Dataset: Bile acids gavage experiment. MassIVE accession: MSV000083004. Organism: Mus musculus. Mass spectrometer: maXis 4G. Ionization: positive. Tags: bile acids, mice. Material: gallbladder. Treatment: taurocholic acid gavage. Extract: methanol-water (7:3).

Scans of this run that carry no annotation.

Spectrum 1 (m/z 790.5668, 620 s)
```
133.0885; 0.193,
143.1082; 0.096,
146.9830; 0.181,
177.1046; 0.088,
184.0739; 1.000,
185.0775; 0.172,
186.0793; 0.087,
198.9636; 0.076,
199.0970; 0.074,
209.0807; 0.072,
226.9504; 0.177,
270.9811; 0.125,
315.0009; 0.091,
666.4920; 0.075,
721.5540; 0.208,
722.5836; 0.113,
731.4985; 0.163,
732.5074; 0.079
```

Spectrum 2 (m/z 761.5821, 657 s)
```
147.0358; 0.132,
164.1707; 0.041,
184.1407; 1.000,
185.1365; 0.063,
195.1674; 0.050,
209.1579; 0.058,
217.0010; 0.058,
227.0291; 0.103,
303.2336; 0.061,
446.4629; 0.040,
759.8166; 0.044
```

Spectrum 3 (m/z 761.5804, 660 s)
```
123.0882; 0.044,
147.0326; 0.041,
159.0194; 0.069,
184.1406; 1.000,
185.1432; 0.106,
227.0305; 0.107,
759.8199; 0.076
```

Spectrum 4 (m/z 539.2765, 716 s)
```
162.0760; 0.595,
193.1103; 0.496,
193.1550; 0.529,
201.0257; 0.802,
208.1481; 0.496,
209.1486; 0.471,
223.1822; 0.752,
239.2132; 1.000,
251.1728; 0.504,
267.2149; 0.893,
277.2360; 0.479,
293.2733; 0.496,
311.3488; 0.595,
321.2668; 0.504,
327.1139; 0.570,
349.3511; 0.529,
367.3242; 0.488,
537.4493; 0.512
```

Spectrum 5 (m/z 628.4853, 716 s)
```
121.1455; 0.041,
123.0904; 0.047,
560.6918; 1.000,
561.6982; 0.259,
562.6945; 0.102
```

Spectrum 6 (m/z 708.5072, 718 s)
```
181.1412; 0.052,
281.2286; 0.058,
365.2784; 0.077,
439.3403; 0.067,
495.4192; 0.457,
496.4249; 0.160,
551.5005; 0.519,
552.4614; 0.069,
552.5083; 0.174,
607.5087; 0.065,
607.5839; 1.000,
608.5848; 0.369,
609.5684; 0.078,
639.6876; 0.097,
663.6643; 0.631,
664.6664; 0.331,
665.6622; 0.150,
705.7836; 0.055
```

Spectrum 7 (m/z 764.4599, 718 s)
```
91.0086; 0.196,
101.1051; 0.098,
151.1570; 0.047,
153.0974; 0.049,
159.0163; 1.000,
160.0199; 0.045,
160.0902; 0.047,
163.0505; 0.045,
181.1554; 0.042,
184.1318; 0.248,
186.1340; 0.060,
197.2181; 0.058,
227.0222; 0.744,
265.3332; 0.042,
382.3034; 0.051,
560.6776; 0.157,
561.6777; 0.085,
620.6701; 0.049
```

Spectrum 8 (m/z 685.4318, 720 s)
```
609.5555; 1.000
```

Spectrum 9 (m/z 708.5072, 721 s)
```
439.3191; 0.083,
495.3947; 0.478,
496.3986; 0.210,
497.4008; 0.040,
551.4713; 0.955,
552.4774; 0.339,
553.4708; 0.044,
607.5490; 1.000,
608.5522; 0.388,
609.5509; 0.088,
663.6287; 0.741,
664.6317; 0.385,
665.6338; 0.089
```

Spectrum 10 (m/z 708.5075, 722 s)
```
439.3064; 0.104,
495.3836; 0.703,
496.3873; 0.170,
497.3855; 0.050,
551.4578; 1.000,
552.4642; 0.361,
553.4626; 0.111,
607.5340; 0.885,
608.5389; 0.351,
609.5410; 0.078,
663.6094; 0.648,
664.6138; 0.309,
665.6139; 0.056
```

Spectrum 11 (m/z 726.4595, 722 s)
```
685.5970; 1.000,
686.6010; 0.442,
687.6021; 0.107
```

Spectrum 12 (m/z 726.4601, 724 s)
```
685.5791; 1.000,
686.5828; 0.460,
687.5878; 0.117
```

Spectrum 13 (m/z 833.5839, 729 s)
```
86.1084; 0.090,
113.1094; 0.051,
147.0019; 0.125,
158.9847; 0.308,
191.1350; 0.048,
226.9746; 1.000,
231.0072; 0.053,
237.1362; 0.048,
241.1637; 0.047,
293.1643; 0.079,
294.9655; 0.047,
296.1909; 0.046,
367.2082; 0.046,
429.1566; 0.048,
560.5599; 0.073,
561.5681; 0.053,
649.5827; 0.094,
773.5889; 0.180
```

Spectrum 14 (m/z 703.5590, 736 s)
```
184.0738; 0.120,
226.9486; 0.133,
247.2309; 0.047,
317.2080; 0.052,
333.1995; 0.211,
335.2167; 1.000,
336.2195; 0.184,
337.2170; 0.060,
495.2642; 0.043,
701.5508; 0.074,
703.5595; 0.832
```

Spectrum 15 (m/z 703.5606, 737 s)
```
184.0718; 0.073,
226.9503; 0.113,
333.2038; 0.107,
335.2154; 1.000,
336.2158; 0.178,
370.3615; 0.045,
701.5358; 0.103,
703.5593; 0.712
```

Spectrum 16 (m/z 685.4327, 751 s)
```
123.0420; 0.035,
135.0047; 0.040,
137.0563; 0.029,
165.0312; 0.025,
176.0798; 0.029,
193.0845; 0.062,
201.0682; 0.030,
251.1196; 0.046,
267.1150; 0.026,
295.1035; 0.031,
319.1834; 0.047,
369.1810; 0.026,
417.2599; 0.028,
615.4946; 0.152,
616.5231; 0.065,
617.4920; 0.042,
626.5817; 0.027,
685.4296; 1.000
```

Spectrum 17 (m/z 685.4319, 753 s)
```
132.9871; 0.046,
162.0509; 0.056,
193.0847; 0.047,
209.0784; 0.060,
223.1029; 0.057,
249.0987; 0.044,
282.2579; 0.066,
293.1346; 0.089,
309.1656; 0.044,
311.2931; 0.052,
317.1721; 0.063,
319.1075; 0.051,
323.1435; 0.044,
552.3516; 0.049,
615.4906; 0.463,
616.4987; 0.177,
683.4758; 0.051,
685.4316; 1.000
```

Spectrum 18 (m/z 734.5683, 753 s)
```
184.0729; 1.000,
185.0737; 0.154,
205.0519; 0.053,
209.0685; 0.112,
226.9563; 0.055,
347.1313; 0.048,
363.1769; 0.049
```

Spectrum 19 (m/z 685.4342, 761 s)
```
101.0622; 0.050,
122.0737; 0.049,
181.0845; 0.056,
209.0793; 0.069,
237.1124; 0.059,
251.0822; 0.076,
281.1452; 0.045,
311.2635; 0.064,
339.2961; 0.066,
349.2003; 0.052,
361.2613; 0.062,
365.1497; 0.044,
367.1816; 0.056,
399.1866; 0.054,
615.4991; 0.780,
616.4954; 0.385,
617.5053; 0.098,
685.4352; 1.000
```

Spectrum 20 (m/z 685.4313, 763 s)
```
89.0649; 0.066,
123.0458; 0.128,
137.0634; 0.145,
165.0884; 0.058,
173.0141; 0.055,
207.0978; 0.059,
223.0974; 0.088,
295.1430; 0.071,
311.2486; 0.066,
325.1602; 0.095,
327.1476; 0.058,
337.2570; 0.058,
485.3447; 0.064,
615.4916; 0.980,
616.4926; 0.405,
617.5002; 0.221,
617.5820; 0.064,
685.4333; 1.000
```

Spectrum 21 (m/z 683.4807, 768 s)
```
101.1018; 0.053,
149.0933; 0.049,
179.0696; 0.057,
209.0788; 0.041,
239.0883; 0.043,
269.0327; 0.043,
297.1344; 0.061,
314.2702; 0.049,
351.2030; 0.045,
495.2639; 0.041,
550.2504; 0.043,
551.3116; 0.044,
607.3843; 0.057,
615.4974; 1.000,
616.4416; 0.053,
616.4994; 0.237,
617.4949; 0.092,
681.4282; 0.049
```

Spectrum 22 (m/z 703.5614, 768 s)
```
123.0457; 0.070,
123.0822; 0.056,
124.1211; 0.059,
135.0037; 0.094,
158.9840; 0.070,
184.0734; 0.090,
226.9488; 0.106,
262.2281; 0.056,
279.2693; 0.074,
295.2898; 0.066,
317.2025; 0.074,
333.2120; 0.077,
335.2159; 0.787,
336.2191; 0.296,
337.2243; 0.112,
564.5150; 0.056,
701.5523; 0.178,
703.5571; 1.000
```

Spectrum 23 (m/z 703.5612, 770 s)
```
123.0497; 0.042,
184.0728; 0.109,
193.0864; 0.048,
204.0688; 0.046,
226.9509; 0.048,
261.1048; 0.047,
265.1387; 0.043,
333.2000; 0.108,
335.2169; 1.000,
336.2206; 0.215,
337.2194; 0.068,
338.2187; 0.043,
384.1688; 0.042,
410.2089; 0.045,
449.3352; 0.046,
495.2640; 0.043,
701.5604; 0.145,
703.5574; 0.668
```

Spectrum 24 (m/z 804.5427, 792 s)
```
146.9832; 0.297,
184.0746; 1.000,
185.0763; 0.076,
226.9525; 0.040,
619.4663; 0.073,
621.4887; 0.086,
622.4894; 0.050,
745.4724; 0.048,
746.4918; 0.062,
749.4955; 0.079,
802.5284; 0.046,
804.5505; 0.084
```

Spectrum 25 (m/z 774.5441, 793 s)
```
120.9677; 0.051,
146.0018; 0.057,
164.0207; 0.098,
184.0736; 1.000,
185.0743; 0.094,
200.9503; 0.075,
307.2947; 0.069,
336.9249; 0.053,
385.2732; 0.069,
387.2954; 0.055,
423.1996; 0.049,
427.2717; 0.055,
542.4837; 0.053,
629.5577; 0.052,
731.4960; 0.112,
732.5121; 0.070,
772.5417; 0.077,
774.5381; 0.103
```

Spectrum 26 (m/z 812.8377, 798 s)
```
184.0731; 1.000,
200.9532; 0.086,
226.9509; 0.334,
336.9254; 0.227,
404.9124; 0.286,
430.9139; 0.108,
472.9018; 0.391,
474.9454; 0.066,
475.8667; 0.045,
540.8804; 0.146,
553.3712; 0.051,
608.8718; 0.112,
627.5379; 0.050,
650.8697; 0.080,
809.5667; 0.093,
809.6474; 0.048,
810.4764; 0.045,
810.6185; 0.123
```
